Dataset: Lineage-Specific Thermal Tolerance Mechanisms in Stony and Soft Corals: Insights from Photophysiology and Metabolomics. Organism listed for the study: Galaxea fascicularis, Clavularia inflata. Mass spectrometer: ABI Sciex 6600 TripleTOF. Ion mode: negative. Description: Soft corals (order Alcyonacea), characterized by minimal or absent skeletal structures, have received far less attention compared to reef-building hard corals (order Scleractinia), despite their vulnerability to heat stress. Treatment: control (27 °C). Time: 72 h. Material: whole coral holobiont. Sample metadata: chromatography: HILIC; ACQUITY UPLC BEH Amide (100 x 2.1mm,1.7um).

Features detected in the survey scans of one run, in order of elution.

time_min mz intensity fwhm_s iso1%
1.24 751.468 1.4e6 13 -
1.24 84.830 1.4e6 11 -
1.24 237.052 1.2e6 51 -
1.24 190.051 9.4e5 10 -
1.25 311.187 8.6e6 5 23
1.25 118.005 6.5e6 84 -
1.25 193.051 5.1e6 16 -
1.25 267.197 2.2e6 5 -
1.25 140.986 1.5e6 40 -
1.25 185.011 1.5e6 44 -
1.25 170.011 1.0e6 53 -
1.25 110.940 9.8e5 42 -
1.26 141.019 8.6e6 13 -
1.26 249.029 8.3e6 7 -
1.26 321.109 6.7e6 13 16
1.26 276.088 4.9e6 16 15
1.26 525.238 3.7e6 13 -
1.26 712.537 1.9e6 11 -
1.26 188.002 1.0e6 10 -
1.26 145.052 1.0e6 39 -
1.26 551.164 1.0e6 7 -
1.26 234.041 9.6e5 13 -
1.26 389.164 9.5e5 5 -
1.26 706.475 9.0e5 7 -
1.26 281.176 8.5e5 7 -
1.28 101.024 1.1e7 7 -
1.28 186.041 6.3e6 9 -
1.28 168.030 4.5e6 14 -
1.28 264.088 4.4e6 12 19
1.28 560.417 3.9e6 13 34
1.28 428.131 3.7e6 6 -
1.28 251.025 2.4e6 7 -
1.28 73.029 1.9e6 9 -
1.28 247.073 1.6e6 14 -
1.28 738.455 1.4e6 13 -
1.28 390.098 1.2e6 12 -
1.28 387.148 1.2e6 7 -
1.28 172.063 1.1e6 40 -
1.28 156.031 8.3e5 39 -
1.28 176.010 7.4e5 20 -
1.29 844.579 4.4e6 11 52
1.29 253.072 2.9e6 18 -
1.29 886.626 1.3e6 16 56
1.29 177.990 7.4e5 32 -
1.30 308.089 2.1e6 22 -
1.30 198.006 2.0e6 44 -
1.30 610.407 1.9e6 10 -
1.30 249.150 7.9e5 5 -
1.30 762.529 7.1e5 5 -
1.30 148.040 6.9e5 6 -
1.31 692.460 1.1e7 9 42
1.31 199.134 8.5e6 6 13
1.31 137.036 4.2e6 9 -
1.31 196.062 3.5e6 12 -
1.31 830.564 2.6e6 11 54
1.31 392.110 1.3e6 15 -
1.31 241.072 7.5e5 7 -
1.32 207.045 5.8e6 13 -
1.32 900.642 4.5e6 18 56
1.32 637.429 2.3e6 9 -
1.32 161.995 2.0e6 49 -
1.32 208.062 1.9e6 15 -
1.32 289.076 1.3e6 20 -
1.32 231.066 1.2e6 9 -
1.32 623.411 9.8e5 5 -
1.32 413.158 8.7e5 7 -
1.32 206.046 8.6e5 34 -
1.33 678.444 5.5e6 10 38
1.33 185.043 2.6e6 16 -
1.33 141.031 1.6e6 18 -
1.33 240.051 1.6e6 11 -
1.33 431.167 9.0e5 11 -
1.33 609.349 8.6e5 7 -
1.33 611.413 8.5e5 8 -
1.33 197.118 7.2e5 4 -
1.34 690.444 1.8e6 9 49
1.34 504.348 1.8e6 9 44
1.34 322.078 9.3e5 15 -
1.34 1089.568 9.3e5 14 -
1.35 288.073 1.0e7 18 -
1.35 155.046 6.2e6 18 -
1.35 609.397 3.5e6 9 -
1.35 180.034 3.0e6 13 -
1.35 582.379 3.0e6 9 34
1.35 118.023 1.9e6 18 -
1.35 197.057 1.7e6 18 -
1.35 607.381 1.1e6 7 -
1.35 596.394 1.1e6 8 -
1.35 676.428 8.4e5 7 -
1.35 1087.560 7.4e5 11 95
1.36 737.452 3.0e6 14 -
1.36 994.583 1.0e6 16 -
1.36 278.053 7.3e5 7 -
1.37 627.303 4.9e6 21 35
1.37 134.895 2.0e6 23 -
1.37 113.058 1.7e6 15 -
1.37 257.028 1.4e6 16 -
1.37 545.253 8.9e5 5 -
1.37 209.021 7.8e5 3 -
1.37 580.363 7.7e5 5 -
1.39 1073.568 5.5e6 16 53
1.39 662.413 4.7e6 13 37
1.39 1071.554 4.3e6 15 58
1.39 184.062 1.5e6 22 -
1.39 1050.571 1.0e6 13 -
1.39 1086.563 7.8e5 12 -
1.40 425.339 3.5e6 34 -
1.40 169.062 1.3e6 19 -
1.40 509.276 7.1e5 7 -
1.40 236.068 6.9e5 7 -
1.41 333.207 1.3e7 7 26
1.41 195.103 8.0e6 18 17
1.41 315.197 5.6e6 5 23
1.41 293.046 1.7e6 11 -
1.41 123.009 9.7e5 17 -
1.41 349.078 7.1e5 7 -
1.42 111.009 3.3e6 18 -
1.42 271.207 2.4e6 6 -
1.42 353.030 2.2e6 8 -
1.42 93.021 2.0e6 88 -
1.42 229.181 1.9e6 5 -
1.42 355.189 9.6e5 6 -
1.42 177.092 9.2e5 11 -
1.42 992.522 8.9e5 7 82
1.43 202.036 9.7e6 9 -
1.43 265.023 6.2e6 11 -
1.43 267.020 2.2e6 10 -
1.43 394.126 1.9e6 15 -
1.43 310.971 1.6e6 13 -
1.43 813.549 9.9e5 6 -
1.44 229.047 1.4e7 9 11
1.44 868.579 8.0e6 7 53
1.44 112.004 2.3e6 9 -
1.44 567.159 2.1e6 10 24
1.44 1045.537 2.1e6 16 61
1.44 308.973 1.6e6 12 -
1.44 650.413 1.5e6 10 -
1.44 320.062 1.3e6 9 -
1.44 747.395 9.9e5 9 -
1.44 525.307 8.4e5 11 -
1.44 222.052 8.1e5 17 -
1.44 1051.581 7.9e5 9 -
1.45 129.019 9.5e6 14 7
1.45 184.025 6.6e6 9 -
1.45 158.046 4.1e6 11 -
1.45 734.383 2.8e6 11 -
1.45 786.530 1.2e6 7 47
1.45 635.332 1.2e6 9 -
1.45 136.999 1.0e6 42 -
1.45 287.165 1.0e6 24 -
1.45 867.566 8.8e5 4 -
1.45 167.046 8.6e5 17 -
1.45 710.430 7.8e5 3 -
1.45 86.001 7.4e5 7 -
1.46 393.072 1.0e7 9 18
1.46 1047.552 3.4e6 14 57
1.46 328.079 3.2e6 7 -
1.46 508.133 1.2e6 9 -
1.46 203.039 1.2e6 5 -
1.46 761.412 1.1e6 8 46
1.46 185.000 9.2e5 8 -
1.46 787.460 9.0e5 5 -
1.46 125.007 8.8e5 13 -
1.46 799.533 8.1e5 4 -
1.47 531.357 1.3e7 15 34
1.47 854.564 5.5e6 7 54
1.47 136.004 1.5e6 11 -
1.47 183.042 1.3e6 25 -
1.47 988.616 1.2e6 16 65
1.47 181.016 9.0e5 31 -
1.47 378.265 8.6e5 7 -
1.47 205.062 8.6e5 26 -
1.48 866.564 1.4e6 7 -
1.48 772.514 1.1e6 5 -
1.48 748.536 1.0e6 7 -
1.48 411.311 9.2e5 5 -
1.50 393.301 4.2e6 6 26
1.50 404.120 1.8e6 7 -
1.50 211.098 1.3e6 11 -
1.50 375.291 1.0e6 5 -
1.50 328.972 8.5e5 9 -
1.50 261.186 8.1e5 7 -
1.50 413.158 7.2e5 5 -
1.51 452.350 5.6e6 38 -
1.51 736.538 4.9e6 9 45
1.51 568.280 3.7e6 24 33
1.51 681.349 2.1e6 6 38
1.51 85.007 1.6e6 7 -
1.51 491.142 1.1e6 10 -
1.51 123.020 8.3e5 38 -
1.51 371.110 7.6e5 9 -
1.51 643.335 7.6e5 11 -
1.51 241.083 7.4e5 11 -
1.52 517.342 1.4e7 7 27
1.52 912.634 6.6e6 9 51
1.52 490.332 3.6e6 12 34
1.52 277.057 1.4e6 6 -
1.52 327.233 1.1e6 40 -
1.52 222.018 7.3e5 5 -
1.53 249.036 4.1e6 13 -
